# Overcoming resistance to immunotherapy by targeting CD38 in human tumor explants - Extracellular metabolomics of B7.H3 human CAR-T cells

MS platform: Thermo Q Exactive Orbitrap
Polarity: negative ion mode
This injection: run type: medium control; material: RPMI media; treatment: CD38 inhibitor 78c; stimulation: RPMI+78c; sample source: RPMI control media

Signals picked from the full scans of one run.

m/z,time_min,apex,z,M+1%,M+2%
526.827,17.79,7.4e6,1,13,-
441.863,17.79,5.5e6,-,-,-
140.978,17.81,2.4e7,-,-,-
666.781,17.81,3.7e6,-,-,-
614.801,17.81,2.8e6,-,-,-
162.960,17.83,2.8e8,1,1,-
228.931,17.83,2.8e8,-,-,-
334.895,17.83,2.3e8,-,-,-
268.924,17.83,1.1e8,1,3,2
188.939,17.83,7.7e7,-,-,-
122.967,17.83,7.0e7,-,-,-
100.985,17.83,6.1e7,-,-,-
94.980,17.92,1.1e7,-,-,-
726.748,17.94,4.3e6,1,13,-
620.784,17.96,5.0e6,1,16,-
673.768,17.96,4.8e6,1,17,-
640.780,17.96,4.6e6,1,15,-
693.763,17.96,4.6e6,1,17,-
567.801,17.96,4.3e6,1,15,-
408.854,17.98,1.5e7,1,12,-
138.941,17.98,5.6e6,-,-,-
840.702,17.98,4.7e6,1,17,11
946.666,17.98,3.2e6,1,12,-
746.745,17.98,2.9e6,1,19,-
355.872,18.00,1.2e7,1,12,-
375.868,18.00,1.2e7,1,9,-
628.771,18.00,9.3e6,1,10,8
562.798,18.00,7.3e6,1,6,8
734.736,18.00,4.3e6,1,17,6
456.833,18.02,1.7e7,1,6,8
522.805,18.02,1.1e7,1,6,10
416.841,18.04,3.6e7,1,6,6
363.859,18.04,5.1e6,1,18,-
284.898,18.04,4.4e6,-,-,-
310.877,18.06,4.3e7,1,4,7
350.869,18.06,3.6e7,1,4,7
644.745,18.06,4.4e6,1,16,18
578.772,18.06,4.2e6,1,8,17
383.855,18.06,3.4e6,1,25,-
244.905,18.08,5.4e7,1,3,7
538.779,18.08,7.2e6,1,7,15
424.828,18.08,3.9e6,1,26,-
178.934,18.10,3.1e7,1,2,7
366.844,18.10,1.8e7,1,4,13
432.815,18.10,1.8e7,1,7,13
472.807,18.10,9.5e6,1,4,16
204.913,18.12,4.7e7,1,3,7
182.931,18.12,1.2e7,1,3,8
554.754,18.12,4.1e6,1,6,22
326.851,18.13,2.3e7,1,4,13
448.789,18.13,8.4e6,1,6,19
488.781,18.13,4.7e6,1,6,25
260.879,18.15,2.6e7,1,2,15
138.941,18.15,1.5e7,-,-,-
382.817,18.15,8.9e6,1,3,19
220.887,18.19,3.1e7,1,3,14
342.825,18.19,9.5e6,-,-,-
200.941,18.19,4.7e6,-,-,-
464.763,18.19,3.7e6,1,6,27
156.952,18.19,3.0e6,-,-,-
398.791,18.19,2.8e6,1,5,28
116.959,18.21,2.2e7,-,-,-
139.975,18.21,9.9e6,-,-,-
160.949,18.21,8.2e6,1,3,2
276.853,18.21,8.1e6,1,3,21
236.861,18.23,7.2e6,-,-,-
95.985,18.23,7.0e6,-,-,-
198.905,18.23,3.8e6,-,-,-
194.907,18.23,3.5e6,-,-,-
94.980,18.25,1.2e7,-,-,-
94.980,18.35,1.1e7,-,-,-
100.985,18.43,8.5e6,-,-,-
94.980,18.56,1.1e7,-,-,-
94.980,19.17,1.2e7,-,-,-
94.980,19.51,1.3e7,-,-,-
94.980,19.85,1.3e7,-,-,-
